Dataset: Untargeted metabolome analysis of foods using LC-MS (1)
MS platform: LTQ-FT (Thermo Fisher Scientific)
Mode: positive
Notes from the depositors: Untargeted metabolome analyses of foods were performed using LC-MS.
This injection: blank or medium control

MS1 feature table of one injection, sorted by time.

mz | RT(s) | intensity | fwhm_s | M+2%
645.594 | 6162 | 2.8e3 | 76 | -
502.182 | 6163 | 3.7e3 | 18 | -
383.363 | 6165 | 5.4e3 | 16 | -
554.463 | 6165 | 4.6e3 | 57 | -
460.336 | 6165 | 3.4e3 | 25 | -
1104.786 | 6167 | 3.6e3 | 18 | -
789.118 | 6169 | 5.6e3 | 8 | -
424.925 | 6169 | 4.8e3 | 16 | -
690.471 | 6169 | 4.5e3 | 10 | -
394.563 | 6169 | 4.1e3 | 6 | -
789.104 | 6169 | 3.6e3 | 10 | -
671.547 | 6169 | 3.3e3 | 37 | -
460.322 | 6169 | 2.5e3 | 11 | -
744.585 | 6171 | 5.6e3 | 63 | -
394.569 | 6171 | 4.6e3 | 36 | -
1104.756 | 6171 | 3.7e3 | 18 | -
460.329 | 6171 | 3.7e3 | 33 | -
920.639 | 6171 | 3.6e3 | 23 | -
297.243 | 6171 | 3.3e3 | 29 | -
460.346 | 6173 | 3.5e3 | 25 | -
638.216 | 6173 | 2.8e3 | 39 | -
394.576 | 6175 | 5.4e3 | 20 | -
422.293 | 6177 | 5.0e3 | 10 | -
408.278 | 6177 | 3.6e3 | 47 | -
502.192 | 6179 | 3.6e3 | 33 | -
249.206 | 6179 | 3.4e3 | 37 | -
552.411 | 6181 | 6.1e3 | 23 | -
627.196 | 6181 | 4.1e3 | 35 | -
624.182 | 6181 | 3.9e3 | 43 | -
394.585 | 6181 | 3.8e3 | 27 | -
424.939 | 6181 | 3.6e3 | 15 | -
280.248 | 6181 | 2.8e3 | 55 | -
424.943 | 6187 | 5.9e3 | 26 | -
460.351 | 6189 | 4.7e3 | 26 | -
1381.001 | 6189 | 4.5e3 | 52 | -
502.203 | 6189 | 4.2e3 | 52 | -
368.285 | 6189 | 3.4e3 | 16 | -
510.437 | 6189 | 3.4e3 | 36 | -
360.275 | 6189 | 3.2e3 | 172 | -
730.453 | 6189 | 3.2e3 | 60 | -
